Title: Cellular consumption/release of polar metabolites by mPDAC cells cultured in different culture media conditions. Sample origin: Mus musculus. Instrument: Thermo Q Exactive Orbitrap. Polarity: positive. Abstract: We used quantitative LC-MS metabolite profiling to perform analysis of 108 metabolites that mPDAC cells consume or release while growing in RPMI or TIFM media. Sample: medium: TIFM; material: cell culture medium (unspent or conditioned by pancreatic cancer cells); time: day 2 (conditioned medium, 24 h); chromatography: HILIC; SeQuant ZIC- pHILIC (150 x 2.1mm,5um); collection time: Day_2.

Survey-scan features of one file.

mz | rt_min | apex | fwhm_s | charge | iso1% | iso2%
337.042 | 10.67 | 1.9e5 | 8 | - | - | -
158.101 | 10.67 | 1.1e5 | 11 | - | - | -
229.200 | 10.67 | 9.3e4 | 8 | - | - | -
302.064 | 10.71 | 3.3e5 | 14 | - | - | -
638.026 | 10.71 | 3.3e5 | 12 | - | - | -
284.054 | 10.71 | 2.5e5 | 14 | - | - | -
195.122 | 10.71 | 1.2e5 | 12 | - | - | -
506.440 | 10.71 | 1.1e5 | 7 | - | - | -
300.188 | 10.73 | 6.1e5 | 11 | - | - | -
224.289 | 10.73 | 1.4e5 | 8 | - | - | -
85.214 | 10.73 | 1.1e5 | 12 | - | - | -
234.078 | 10.75 | 6.8e5 | 14 | - | - | -
553.844 | 10.75 | 2.4e5 | 7 | - | - | -
335.043 | 10.75 | 2.2e5 | 7 | - | - | -
325.171 | 10.75 | 2.1e5 | 12 | - | - | -
321.151 | 10.77 | 4.0e5 | 14 | - | - | -
192.033 | 10.77 | 3.3e5 | 8 | - | - | -
283.123 | 10.77 | 2.6e5 | 49 | - | - | -
298.102 | 10.77 | 2.5e5 | 7 | - | - | -
158.611 | 10.77 | 1.9e5 | 25 | - | - | -
313.177 | 10.77 | 1.6e5 | 14 | - | - | -
74.227 | 10.77 | 1.4e5 | 12 | - | - | -
72.699 | 10.77 | 1.3e5 | 11 | - | - | -
255.147 | 10.79 | 7.6e5 | 13 | - | - | -
285.169 | 10.79 | 3.2e5 | 15 | - | - | -
283.154 | 10.79 | 3.0e5 | 14 | - | - | -
115.070 | 10.79 | 2.9e5 | 30 | - | - | -
216.015 | 10.79 | 2.9e5 | 13 | - | - | -
191.111 | 10.79 | 2.1e5 | 22 | - | - | -
312.003 | 10.79 | 1.6e5 | 7 | - | - | -
234.026 | 10.81 | 7.9e5 | 14 | - | - | -
159.510 | 10.81 | 4.6e5 | 11 | - | - | -
112.157 | 10.81 | 3.1e5 | 20 | - | - | -
178.092 | 10.81 | 2.6e5 | 9 | - | - | -
213.090 | 10.81 | 2.2e5 | 8 | - | - | -
162.562 | 10.81 | 1.9e5 | 21 | - | - | -
437.021 | 10.81 | 1.9e5 | 14 | - | - | -
264.964 | 10.81 | 1.7e5 | 21 | - | - | -
149.337 | 10.81 | 1.6e5 | 6 | - | - | -
75.486 | 10.81 | 1.3e5 | 13 | - | - | -
212.106 | 10.83 | 7.8e5 | 11 | - | - | -
148.097 | 10.83 | 2.8e5 | 11 | - | - | -
662.495 | 10.83 | 2.2e5 | 12 | - | - | -
506.431 | 10.83 | 2.0e5 | 7 | - | - | -
74.230 | 10.83 | 1.6e5 | 8 | - | - | -
400.245 | 10.83 | 1.6e5 | 18 | - | - | -
85.218 | 10.83 | 1.3e5 | 13 | - | - | -
298.053 | 10.85 | 6.3e5 | 20 | - | - | -
109.124 | 10.85 | 6.0e5 | 19 | - | - | -
424.004 | 10.85 | 4.1e5 | 17 | - | - | -
305.146 | 10.85 | 3.8e5 | 13 | - | - | -
148.114 | 10.85 | 2.9e5 | 18 | - | - | -
159.568 | 10.85 | 2.6e5 | 22 | - | - | -
642.174 | 10.85 | 2.4e5 | 6 | - | - | -
320.035 | 10.85 | 2.3e5 | 13 | - | - | -
173.116 | 10.85 | 2.2e5 | 27 | - | - | -
211.764 | 10.85 | 2.1e5 | 20 | - | - | -
85.216 | 10.85 | 2.0e5 | 9 | - | - | -
290.021 | 10.85 | 2.0e5 | 8 | - | - | -
188.056 | 10.85 | 2.0e5 | 9 | - | - | -
411.560 | 10.85 | 1.9e5 | 15 | - | - | -
155.740 | 10.85 | 1.8e5 | 12 | - | - | -
903.636 | 10.85 | 1.7e5 | 8 | - | - | -
312.402 | 10.85 | 1.7e5 | 15 | - | - | -
829.388 | 10.85 | 1.6e5 | 8 | - | - | -
72.399 | 10.85 | 1.2e5 | 12 | - | - | -
335.030 | 10.87 | 3.1e5 | 6 | - | - | -
865.329 | 10.87 | 3.0e5 | 8 | - | - | -
753.789 | 10.87 | 2.9e5 | 12 | - | - | -
662.508 | 10.87 | 2.8e5 | 15 | - | - | -
213.047 | 10.87 | 2.7e5 | 14 | - | - | -
523.460 | 10.87 | 2.6e5 | 13 | - | - | -
586.851 | 10.87 | 2.0e5 | 13 | - | - | -
92.482 | 10.87 | 1.9e5 | 19 | - | - | -
76.076 | 10.87 | 1.9e5 | 23 | - | - | -
237.908 | 10.87 | 1.9e5 | 15 | - | - | -
271.372 | 10.87 | 1.7e5 | 8 | - | - | -
287.219 | 10.87 | 1.6e5 | 13 | - | - | -
90.043 | 10.87 | 1.6e5 | 17 | - | - | -
149.338 | 10.87 | 1.5e5 | 15 | - | - | -
360.176 | 10.87 | 1.5e5 | 14 | - | - | -
79.115 | 10.87 | 1.5e5 | 10 | - | - | -
625.146 | 10.87 | 1.4e5 | 8 | - | - | -
79.804 | 10.87 | 1.2e5 | 9 | - | - | -
74.540 | 10.87 | 1.1e5 | 7 | - | - | -
104.124 | 10.89 | 7.9e5 | 12 | - | - | -
638.030 | 10.89 | 4.2e5 | 11 | - | - | -
469.812 | 10.89 | 1.9e5 | 14 | - | - | -
99.431 | 10.89 | 1.7e5 | 12 | - | - | -
88.810 | 10.89 | 1.4e5 | 19 | - | - | -
81.207 | 10.89 | 1.3e5 | 20 | - | - | -
395.818 | 10.89 | 1.1e5 | 8 | - | - | -
286.153 | 10.91 | 4.0e5 | 24 | - | - | -
212.087 | 10.91 | 2.9e5 | 11 | - | - | -
377.147 | 10.91 | 2.5e5 | 17 | - | - | -
86.420 | 10.91 | 1.3e5 | 21 | - | - | -
78.099 | 10.91 | 1.3e5 | 13 | - | - | -
91.725 | 10.91 | 1.1e5 | 11 | - | - | -
106.087 | 10.93 | 3.8e5 | 66 | - | - | -
119.090 | 10.93 | 2.5e5 | 217 | - | - | -
350.415 | 10.93 | 2.3e5 | 18 | - | - | -
198.085 | 10.93 | 1.8e5 | 8 | - | - | -
384.587 | 10.93 | 1.7e5 | 11 | - | - | -
85.261 | 10.93 | 1.6e5 | 7 | - | - | -
86.060 | 10.95 | 4.5e5 | 12 | - | - | -
209.178 | 10.95 | 1.6e5 | 17 | - | - | -
158.082 | 10.95 | 1.2e5 | 14 | - | - | -
271.143 | 10.95 | 1.2e5 | 18 | - | - | -
70.637 | 10.95 | 1.0e5 | 7 | - | - | -
128.954 | 10.97 | 2.3e5 | 13 | - | - | -
79.990 | 10.97 | 1.2e5 | 12 | - | - | -
167.012 | 10.97 | 1.1e5 | 10 | - | - | -
159.450 | 10.99 | 1.8e5 | 11 | - | - | -
159.567 | 10.99 | 1.3e5 | 8 | - | - | -
74.224 | 10.99 | 1.0e5 | 7 | - | - | -
261.122 | 11.01 | 4.3e5 | 19 | - | - | -
310.152 | 11.01 | 3.4e5 | 19 | - | - | -
224.288 | 11.01 | 1.2e5 | 8 | - | - | -
263.014 | 11.03 | 5.0e5 | 12 | - | - | -
271.028 | 11.03 | 3.7e5 | 8 | - | - | -
267.119 | 11.03 | 2.8e5 | 12 | - | - | -
137.046 | 11.03 | 2.0e5 | 90 | - | - | -
95.061 | 11.03 | 1.9e5 | 49 | - | - | -
250.888 | 11.03 | 1.1e5 | 13 | - | - | -
251.042 | 11.05 | 1.8e5 | 8 | - | - | -
212.106 | 11.05 | 1.7e5 | 6 | - | - | -
372.191 | 11.05 | 1.3e5 | 12 | - | - | -
200.129 | 11.05 | 6.9e4 | 17 | - | - | -
98.002 | 11.05 | 6.7e4 | 12 | - | - | -
82.284 | 11.05 | 5.8e4 | 7 | - | - | -
318.199 | 11.07 | 1.9e5 | 13 | - | - | -
271.182 | 11.07 | 1.6e5 | 8 | - | - | -
288.177 | 11.09 | 5.9e5 | 10 | - | - | -
185.991 | 11.09 | 3.6e5 | 7 | - | - | -
240.128 | 11.09 | 2.5e5 | 14 | - | - | -
314.215 | 11.09 | 1.6e5 | 5 | - | - | -
271.190 | 11.09 | 1.3e5 | 5 | - | - | -
136.043 | 11.09 | 8.5e4 | 11 | - | - | -
94.785 | 11.09 | 7.4e4 | 6 | - | - | -
242.159 | 11.09 | 7.1e4 | 28 | - | - | -
315.160 | 11.09 | 6.7e4 | 10 | - | - | -
586.850 | 11.09 | 6.4e4 | 8 | - | - | -
240.168 | 11.11 | 3.0e5 | 8 | - | - | -
205.036 | 11.11 | 2.7e5 | 12 | - | - | -
243.028 | 11.11 | 2.3e5 | 11 | - | - | -
327.010 | 11.11 | 2.1e5 | 7 | - | - | -
271.134 | 11.11 | 1.7e5 | 17 | - | - | -
424.045 | 11.11 | 1.7e5 | 8 | - | - | -
140.082 | 11.11 | 1.5e5 | 24 | - | - | -
178.123 | 11.11 | 1.4e5 | 220 | - | - | -
302.148 | 11.11 | 1.1e5 | 10 | - | - | -
140.038 | 11.11 | 1.0e5 | 14 | - | - | -
294.444 | 11.11 | 9.0e4 | 12 | - | - | -
205.905 | 11.11 | 6.5e4 | 6 | - | - | -
235.093 | 11.13 | 8.0e5 | 8 | - | - | -
139.098 | 11.13 | 6.3e5 | 25 | - | - | -
164.009 | 11.13 | 5.7e5 | 13 | - | - | -
220.004 | 11.13 | 3.9e5 | 7 | - | - | -
305.028 | 11.13 | 3.9e5 | 10 | - | - | -
243.120 | 11.13 | 3.1e5 | 7 | - | - | -
424.065 | 11.13 | 2.3e5 | 7 | - | - | -
212.106 | 11.13 | 1.5e5 | 8 | - | - | -
273.149 | 11.13 | 1.1e5 | 10 | - | - | -
336.327 | 11.13 | 8.6e4 | 23 | - | - | -
343.013 | 11.13 | 8.3e4 | 5 | - | - | -
446.048 | 11.13 | 7.5e4 | 5 | - | - | -
150.065 | 11.13 | 6.8e4 | 6 | - | - | -
268.105 | 11.13 | 6.8e4 | 6 | - | - | -
306.132 | 11.15 | 2.4e5 | 6 | - | - | -
134.081 | 11.15 | 1.5e5 | 23 | - | - | -
353.115 | 11.15 | 1.2e5 | 7 | - | - | -
231.027 | 11.15 | 1.1e5 | 14 | - | - | -
173.118 | 11.15 | 5.4e4 | 12 | - | - | -
253.009 | 11.17 | 1.2e5 | 16 | - | - | -
185.129 | 11.17 | 1.0e5 | 11 | - | - | -
283.968 | 11.17 | 9.4e4 | 7 | - | - | -
433.242 | 11.17 | 9.2e4 | 26 | - | - | -
422.980 | 11.17 | 8.0e4 | 5 | - | - | -
138.066 | 11.17 | 5.3e4 | 8 | - | - | -
339.346 | 11.19 | 3.6e5 | 231 | - | - | -
163.098 | 11.19 | 2.7e5 | 26 | - | - | -
262.104 | 11.19 | 1.2e5 | 7 | - | - | -
401.919 | 11.19 | 1.0e5 | 7 | - | - | -
499.897 | 11.19 | 8.3e4 | 5 | - | - | -
145.986 | 11.19 | 5.7e4 | 14 | - | - | -
392.289 | 11.19 | 5.7e4 | 13 | - | - | -
394.354 | 11.19 | 5.5e4 | 25 | - | - | -
199.170 | 11.19 | 5.4e4 | 34 | - | - | -
338.077 | 11.19 | 5.0e4 | 8 | - | - | -
416.216 | 11.19 | 4.8e4 | 13 | - | - | -
188.452 | 11.19 | 4.5e4 | 8 | - | - | -
379.937 | 11.21 | 1.9e5 | 8 | - | - | -
299.971 | 11.21 | 1.4e5 | 7 | - | - | -
261.986 | 11.21 | 6.3e4 | 11 | - | - | -
359.963 | 11.21 | 5.6e4 | 8 | - | - | -
363.167 | 11.21 | 5.6e4 | 12 | - | - | -
260.161 | 11.21 | 5.5e4 | 16 | - | - | -
248.054 | 11.23 | 1.6e5 | 14 | - | - | -
310.311 | 11.23 | 1.1e5 | 13 | - | - | -
555.917 | 11.23 | 5.8e4 | 5 | - | - | -
